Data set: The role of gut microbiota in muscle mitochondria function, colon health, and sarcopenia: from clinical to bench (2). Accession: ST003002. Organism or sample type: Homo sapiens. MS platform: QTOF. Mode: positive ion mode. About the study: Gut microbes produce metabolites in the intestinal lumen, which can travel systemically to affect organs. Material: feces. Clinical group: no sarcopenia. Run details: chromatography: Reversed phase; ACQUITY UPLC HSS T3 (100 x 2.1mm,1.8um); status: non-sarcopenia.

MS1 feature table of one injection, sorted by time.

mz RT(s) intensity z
200.1 45 1.1e3 -
252.0 45 1.1e3 -
261.9 45 6.1e2 -
198.0 46 1.4e3 -
200.1 46 1.3e3 -
141.0 46 1.0e3 -
242.0 46 7.2e2 -
156.0 46 5.9e2 -
196.0 46 4.1e2 -
528.8 47 1.2e3 -
416.0 47 1.1e3 -
626.8 47 8.8e2 -
430.9 47 7.5e2 -
414.9 47 6.6e2 -
512.9 47 4.2e2 -
434.0 48 6.8e2 -
280.0 48 1.8e3 -
531.0 48 4.7e2 -
192.0 48 4.6e2 -
433.1 49 1.4e3 -
235.2 49 1.3e3 -
201.2 49 1.3e3 -
400.1 49 1.3e3 -
268.2 49 5.1e2 -
206.1 49 3.5e2 -
130.1 49 1.3e3 -
183.1 49 1.2e3 -
187.1 49 9.3e2 -
212.0 49 7.5e2 -
314.1 49 6.3e2 -
247.2 49 5.8e2 -
201.1 50 1.4e3 -
100.1 50 1.4e3 -
213.1 50 1.3e3 -
176.1 50 9.4e2 -
227.1 50 8.5e2 -
123.1 50 5.1e2 -
142.1 50 4.6e2 -
186.1 50 1.5e3 -
276.1 50 1.3e3 -
116.1 50 1.0e3 -
55.1 50 1.0e3 -
141.1 50 9.7e2 -
103.0 50 9.5e2 -
96.1 50 7.1e2 -
172.1 50 5.6e2 -
153.1 50 4.3e2 -
137.1 50 4.3e2 -
155.1 51 1.7e3 -
174.1 51 1.7e3 -
154.1 51 1.3e3 -
128.1 51 1.2e3 -
70.1 51 1.2e3 -
260.1 51 1.1e3 -
171.1 51 1.1e3 -
216.1 51 9.5e2 -
225.1 51 8.6e2 -
126.1 51 7.1e2 -
115.1 51 6.0e2 -
192.1 51 6.0e2 -
152.1 51 4.6e2 -
140.1 51 4.3e2 -
260.1 51 3.7e2 -
231.2 51 1.2e3 -
180.1 51 1.1e3 -
188.1 51 1.0e3 -
229.2 51 1.0e3 -
230.1 51 8.6e2 -
288.2 51 7.0e2 -
171.1 51 6.6e2 -
244.1 51 5.2e2 -
189.1 51 5.1e2 -
299.2 51 5.1e2 -
196.1 51 5.0e2 -
281.1 51 4.8e2 -
164.1 51 2.9e2 -
224.0 52 1.5e3 -
204.1 52 1.3e3 -
229.1 52 9.9e2 -
162.1 52 8.9e2 -
181.0 52 6.2e2 -
346.2 52 3.8e2 -
360.2 52 3.7e2 -
279.0 52 6.7e2 -
214.1 52 5.1e2 -
347.1 53 1.0e3 -
363.1 53 6.0e2 -
274.1 53 5.1e2 -
91.0 53 1.0e3 -
129.1 53 8.2e2 -
122.5 53 6.1e2 -
83.5 53 3.7e2 -
381.0 54 1.1e3 1
397.0 54 1.0e3 -
130.0 54 1.0e3 -
319.0 54 9.9e2 -
119.1 54 8.6e2 -
83.0 54 7.4e2 -
335.0 54 6.8e2 -
333.0 54 6.8e2 -
